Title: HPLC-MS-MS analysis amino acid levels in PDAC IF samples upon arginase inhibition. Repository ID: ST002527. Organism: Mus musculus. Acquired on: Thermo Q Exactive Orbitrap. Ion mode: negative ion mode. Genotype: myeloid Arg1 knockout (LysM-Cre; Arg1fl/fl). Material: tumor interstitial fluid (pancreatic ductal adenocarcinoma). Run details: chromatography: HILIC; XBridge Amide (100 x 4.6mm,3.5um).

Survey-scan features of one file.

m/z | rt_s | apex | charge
350.056 | 406 | 4.5e4 | -
220.996 | 406 | 4.4e4 | -
308.099 | 406 | 4.3e4 | -
191.073 | 406 | 4.0e4 | -
242.997 | 406 | 3.7e4 | -
142.041 | 406 | 2.3e4 | -
198.976 | 406 | 2.2e4 | -
201.026 | 408 | 4.3e5 | -
267.108 | 408 | 2.7e5 | 1
245.030 | 408 | 2.0e5 | -
238.994 | 408 | 1.6e5 | -
141.011 | 408 | 1.1e5 | -
147.066 | 408 | 1.0e5 | -
254.968 | 408 | 8.6e4 | -
262.057 | 408 | 6.2e4 | -
148.061 | 408 | 5.2e4 | -
282.968 | 408 | 5.1e4 | -
228.016 | 408 | 4.8e4 | -
266.994 | 408 | 4.8e4 | -
273.007 | 408 | 4.3e4 | -
138.093 | 408 | 3.5e4 | -
124.002 | 408 | 3.1e4 | -
257.042 | 408 | 2.9e4 | -
140.998 | 408 | 2.7e4 | -
141.036 | 408 | 2.6e4 | -
127.001 | 409 | 2.2e5 | -
311.052 | 409 | 2.0e5 | -
146.028 | 409 | 1.3e5 | -
151.040 | 409 | 8.1e4 | -
238.049 | 409 | 7.8e4 | -
171.028 | 409 | 6.8e4 | -
280.067 | 409 | 6.4e4 | -
320.045 | 409 | 6.1e4 | -
202.072 | 409 | 5.3e4 | -
170.082 | 409 | 4.0e4 | -
320.997 | 409 | 3.9e4 | -
143.991 | 409 | 3.5e4 | -
338.055 | 409 | 3.3e4 | -
170.997 | 409 | 3.3e4 | -
138.988 | 409 | 3.3e4 | -
118.041 | 409 | 3.2e4 | -
233.155 | 409 | 3.0e4 | -
305.023 | 409 | 2.4e4 | -
134.047 | 410 | 2.3e5 | -
326.111 | 410 | 2.2e5 | 1
223.020 | 410 | 2.1e5 | -
302.066 | 410 | 1.7e5 | -
169.878 | 410 | 1.2e5 | -
113.036 | 410 | 1.2e5 | -
195.087 | 410 | 1.1e5 | -
314.980 | 410 | 1.1e5 | -
299.006 | 410 | 1.0e5 | -
118.030 | 410 | 9.8e4 | -
329.063 | 410 | 8.9e4 | -
93.046 | 410 | 7.8e4 | -
321.148 | 410 | 7.1e4 | -
135.066 | 410 | 5.7e4 | -
171.874 | 410 | 5.2e4 | -
135.023 | 410 | 4.9e4 | -
266.089 | 410 | 3.9e4 | -
171.043 | 410 | 2.6e4 | -
295.067 | 412 | 4.2e5 | -
277.057 | 412 | 3.9e5 | -
217.034 | 412 | 2.7e5 | -
125.900 | 412 | 2.1e5 | -
167.878 | 412 | 1.6e5 | -
178.018 | 412 | 1.5e5 | -
138.056 | 412 | 8.2e4 | -
190.051 | 412 | 6.1e4 | -
315.011 | 412 | 6.1e4 | -
101.061 | 412 | 5.8e4 | -
202.026 | 412 | 5.7e4 | -
340.035 | 412 | 5.3e4 | -
304.063 | 412 | 5.1e4 | -
150.035 | 412 | 4.5e4 | -
187.001 | 412 | 4.5e4 | -
157.044 | 412 | 3.2e4 | -
138.033 | 412 | 3.1e4 | -
121.014 | 412 | 2.4e4 | -
136.028 | 413 | 3.7e5 | -
243.062 | 413 | 3.7e5 | -
233.008 | 413 | 2.5e5 | -
192.990 | 413 | 1.8e5 | -
208.964 | 413 | 1.7e5 | -
156.998 | 413 | 1.1e5 | -
141.013 | 413 | 9.8e4 | -
303.083 | 413 | 7.3e4 | -
194.987 | 413 | 6.3e4 | -
210.961 | 413 | 6.0e4 | -
180.088 | 413 | 3.8e4 | -
327.233 | 413 | 3.8e4 | -
208.902 | 413 | 2.2e4 | -
266.922 | 415 | 7.5e4 | -
92.026 | 415 | 5.6e4 | -
161.082 | 415 | 5.2e4 | -
268.919 | 415 | 4.8e4 | -
306.058 | 415 | 3.7e4 | -
186.114 | 415 | 3.6e4 | -
105.002 | 415 | 3.5e4 | -
142.953 | 415 | 2.9e4 | -
140.973 | 415 | 2.7e4 | -
96.970 | 416 | 6.3e5 | -
132.946 | 416 | 4.4e5 | -
132.868 | 416 | 3.3e5 | -
160.842 | 416 | 3.3e5 | -
165.019 | 416 | 2.9e5 | -
162.839 | 416 | 2.7e5 | -
192.959 | 416 | 2.6e5 | -
115.004 | 416 | 2.0e5 | -
98.967 | 416 | 1.9e5 | -
196.029 | 416 | 1.6e5 | -
152.884 | 416 | 1.6e5 | -
150.887 | 416 | 1.6e5 | -
168.858 | 416 | 1.4e5 | -
153.869 | 416 | 1.4e5 | -
166.861 | 416 | 1.3e5 | -
192.034 | 416 | 1.1e5 | -
247.004 | 416 | 1.0e5 | -
182.834 | 416 | 1.0e5 | -
257.819 | 416 | 9.8e4 | -
258.992 | 416 | 9.5e4 | -
227.355 | 416 | 9.0e4 | -
250.948 | 416 | 7.8e4 | -
119.947 | 416 | 7.3e4 | -
226.636 | 416 | 6.5e4 | -
86.000 | 416 | 6.1e4 | -
229.088 | 416 | 4.9e4 | -
169.834 | 416 | 4.2e4 | -
214.997 | 416 | 4.0e4 | -
167.836 | 416 | 3.9e4 | -
136.040 | 416 | 3.7e4 | -
228.902 | 416 | 3.0e4 | -
126.020 | 416 | 2.1e4 | -
162.843 | 417 | 3.5e5 | -
164.840 | 417 | 3.1e5 | -
132.886 | 417 | 2.7e5 | -
163.840 | 417 | 2.0e5 | -
245.007 | 417 | 2.0e5 | -
165.837 | 417 | 1.8e5 | -
166.836 | 417 | 1.3e5 | -
184.832 | 417 | 1.3e5 | -
220.971 | 417 | 1.2e5 | -
244.023 | 417 | 1.2e5 | -
213.017 | 417 | 1.2e5 | -
162.023 | 417 | 1.1e5 | -
155.911 | 417 | 9.6e4 | -
157.908 | 417 | 8.8e4 | -
315.042 | 417 | 8.4e4 | -
152.937 | 417 | 8.1e4 | -
159.030 | 417 | 7.6e4 | -
194.956 | 417 | 7.6e4 | -
283.052 | 417 | 7.4e4 | -
167.035 | 417 | 7.2e4 | -
215.015 | 417 | 5.3e4 | -
154.058 | 417 | 5.2e4 | -
176.981 | 417 | 5.1e4 | -
89.048 | 417 | 4.6e4 | -
168.832 | 417 | 4.5e4 | -
152.872 | 417 | 3.9e4 | -
164.058 | 417 | 3.6e4 | -
166.984 | 417 | 3.5e4 | -
210.932 | 419 | 3.1e5 | -
144.870 | 419 | 2.8e5 | -
146.867 | 419 | 2.4e5 | -
112.896 | 419 | 2.3e5 | -
152.002 | 419 | 1.4e5 | -
170.911 | 419 | 1.0e5 | -
180.034 | 419 | 8.6e4 | -
209.934 | 419 | 6.8e4 | -
154.934 | 419 | 5.5e4 | -
250.982 | 419 | 5.3e4 | -
151.007 | 419 | 4.8e4 | -
222.968 | 419 | 4.1e4 | -
276.978 | 419 | 3.9e4 | -
330.919 | 421 | 9.4e4 | -
148.864 | 421 | 8.1e4 | -
312.908 | 421 | 4.0e4 | -
332.916 | 421 | 4.0e4 | -
308.078 | 421 | 3.0e4 | -
173.968 | 421 | 1.6e4 | -
75.009 | 422 | 4.8e5 | -
72.943 | 422 | 3.4e5 | -
86.025 | 422 | 2.6e5 | -
269.066 | 422 | 2.3e4 | -
271.228 | 422 | 1.9e4 | -
214.908 | 422 | 1.8e4 | -
243.196 | 422 | 1.8e4 | -
180.860 | 422 | 1.5e4 | -
148.007 | 423 | 8.1e4 | -
229.145 | 423 | 2.0e4 | -
129.039 | 425 | 4.5e5 | -
128.030 | 426 | 5.7e4 | -
262.060 | 426 | 3.4e4 | -
126.987 | 426 | 3.2e4 | -
356.983 | 426 | 2.9e4 | -
78.919 | 426 | 1.7e4 | -
94.991 | 428 | 6.7e5 | -
125.001 | 428 | 6.0e5 | -
72.943 | 428 | 5.8e5 | -
142.973 | 428 | 3.7e5 | -
